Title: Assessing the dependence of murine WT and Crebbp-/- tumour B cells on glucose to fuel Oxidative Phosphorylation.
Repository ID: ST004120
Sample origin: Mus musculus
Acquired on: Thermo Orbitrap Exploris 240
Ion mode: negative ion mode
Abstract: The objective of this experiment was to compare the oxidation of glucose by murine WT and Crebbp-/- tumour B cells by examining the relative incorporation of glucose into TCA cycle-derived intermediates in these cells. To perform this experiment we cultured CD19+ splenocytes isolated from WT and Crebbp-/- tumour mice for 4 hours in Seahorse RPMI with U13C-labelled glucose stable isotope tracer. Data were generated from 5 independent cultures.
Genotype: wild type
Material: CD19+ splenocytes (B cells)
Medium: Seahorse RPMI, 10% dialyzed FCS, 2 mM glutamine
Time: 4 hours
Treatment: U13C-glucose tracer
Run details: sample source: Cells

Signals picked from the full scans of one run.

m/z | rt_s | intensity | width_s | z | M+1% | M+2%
242.961 | 1233 | 5.2e4 | 91 | - | - | -
380.905 | 1233 | 5.1e4 | 89 | - | - | -
277.931 | 1237 | 5.0e4 | 104 | - | - | -
106.041 | 1244 | 2.2e5 | 6 | - | - | -
107.036 | 1244 | 4.8e4 | 9 | - | - | -
141.021 | 1244 | 3.9e4 | 87 | - | - | -
164.984 | 1246 | 4.2e4 | 101 | - | - | -
166.058 | 1248 | 5.9e4 | 29 | - | - | -
275.935 | 1251 | 6.7e4 | 132 | - | - | -
165.058 | 1252 | 1.0e5 | 13 | - | - | -
106.041 | 1257 | 1.9e5 | 8 | - | - | -
199.954 | 1258 | 3.3e4 | 123 | - | - | -
436.038 | 1261 | 3.3e4 | 70 | - | - | -
166.059 | 1262 | 3.3e4 | 59 | - | - | -
166.050 | 1263 | 4.4e4 | 101 | - | - | -
165.058 | 1267 | 1.1e5 | 23 | - | - | -
313.286 | 1276 | 6.1e4 | 26 | - | - | -
106.041 | 1278 | 3.7e5 | 4 | - | - | -
83.025 | 1278 | 1.5e5 | 4 | - | - | -
107.036 | 1278 | 6.9e4 | 6 | - | - | -
91.030 | 1278 | 5.9e4 | 13 | - | - | -
82.041 | 1278 | 5.3e4 | 9 | - | - | -
92.025 | 1278 | 4.9e4 | 5 | - | - | -
165.058 | 1280 | 1.0e5 | 6 | - | - | -
180.034 | 1281 | 3.1e4 | 15 | - | - | -
165.058 | 1289 | 1.0e5 | 7 | - | - | -
166.059 | 1296 | 4.4e4 | 46 | - | - | -
106.041 | 1299 | 1.5e5 | 18 | - | - | -
73.030 | 1309 | 4.8e5 | 8 | - | - | -
166.059 | 1309 | 3.9e4 | 32 | - | - | -
166.058 | 1328 | 4.0e4 | 31 | - | - | -
165.058 | 1331 | 1.2e5 | 21 | - | - | -
106.041 | 1332 | 4.1e5 | 4 | - | - | -
83.025 | 1332 | 1.2e5 | 4 | - | - | -
91.030 | 1332 | 7.5e4 | 4 | - | - | -
82.042 | 1332 | 4.6e4 | 13 | - | - | -
106.041 | 1341 | 2.3e5 | 7 | - | - | -
107.036 | 1341 | 3.3e4 | 5 | - | - | -
106.041 | 1349 | 1.9e5 | 4 | - | - | -
166.051 | 1355 | 5.3e4 | 27 | - | - | -
73.030 | 1356 | 4.9e5 | 27 | - | - | -
116.035 | 1357 | 3.3e4 | 9 | - | - | -
165.058 | 1361 | 1.1e5 | 22 | - | - | -
116.035 | 1366 | 3.3e4 | 4 | - | - | -
